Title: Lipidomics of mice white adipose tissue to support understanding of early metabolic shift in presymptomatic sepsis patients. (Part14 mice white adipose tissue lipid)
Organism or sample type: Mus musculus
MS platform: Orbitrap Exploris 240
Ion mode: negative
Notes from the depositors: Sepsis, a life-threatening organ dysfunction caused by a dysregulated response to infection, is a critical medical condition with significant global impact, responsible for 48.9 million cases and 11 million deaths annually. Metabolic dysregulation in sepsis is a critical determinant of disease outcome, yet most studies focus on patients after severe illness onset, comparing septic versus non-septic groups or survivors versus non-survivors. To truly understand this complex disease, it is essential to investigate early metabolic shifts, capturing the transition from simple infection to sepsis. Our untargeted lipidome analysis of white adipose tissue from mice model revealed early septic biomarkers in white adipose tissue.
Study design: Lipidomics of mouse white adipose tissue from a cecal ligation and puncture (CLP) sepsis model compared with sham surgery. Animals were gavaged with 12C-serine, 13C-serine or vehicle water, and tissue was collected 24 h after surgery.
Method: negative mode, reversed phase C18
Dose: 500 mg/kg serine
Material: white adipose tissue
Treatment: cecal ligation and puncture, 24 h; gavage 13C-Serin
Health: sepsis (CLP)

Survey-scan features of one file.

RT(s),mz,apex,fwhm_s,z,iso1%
495,861.184,1.7e5,7,-,-
495,831.585,1.1e5,8,-,-
496,817.178,4.1e5,8,1,52
496,881.194,9.8e4,8,1,70
497,567.088,5.3e5,8,1,46
497,854.590,3.5e5,10,1,57
497,912.453,1.6e5,9,-,-
497,275.824,1.0e5,41,-,-
497,790.559,1.0e5,9,-,-
498,782.495,3.8e5,9,1,52
498,521.083,3.5e5,7,1,40
498,879.195,1.4e5,8,-,-
498,844.466,2.4e5,9,1,52
498,850.482,1.1e5,9,1,56
499,880.195,1.3e5,9,-,-
499,810.565,7.7e5,9,1,49
499,667.141,6.6e5,7,1,58
499,892.084,2.5e5,10,-,-
499,894.083,2.3e5,9,-,-
499,607.328,1.0e5,29,-,-
500,201.802,1.1e5,44,-,-
501,313.968,1.8e5,125,-,-
501,902.113,2.2e5,10,1,56
501,893.086,1.8e5,10,-,-
501,944.457,1.5e5,10,1,62
501,895.083,1.3e5,8,1,63
502,814.500,4.2e5,9,1,58
502,876.469,3.0e5,9,1,42
502,882.487,1.3e5,9,-,-
503,636.278,1.3e5,9,1,49
503,937.181,1.6e5,7,1,85
503,616.224,1.1e5,83,-,-
505,568.494,1.3e5,9,1,40
506,341.049,2.6e5,125,-,-
506,899.565,1.0e5,9,1,52
507,992.072,1.1e5,9,1,86
508,893.155,2.5e5,12,1,80
511,221.842,5.8e5,123,-,-
511,229.921,3.2e5,123,-,-
512,758.338,6.3e5,9,1,44
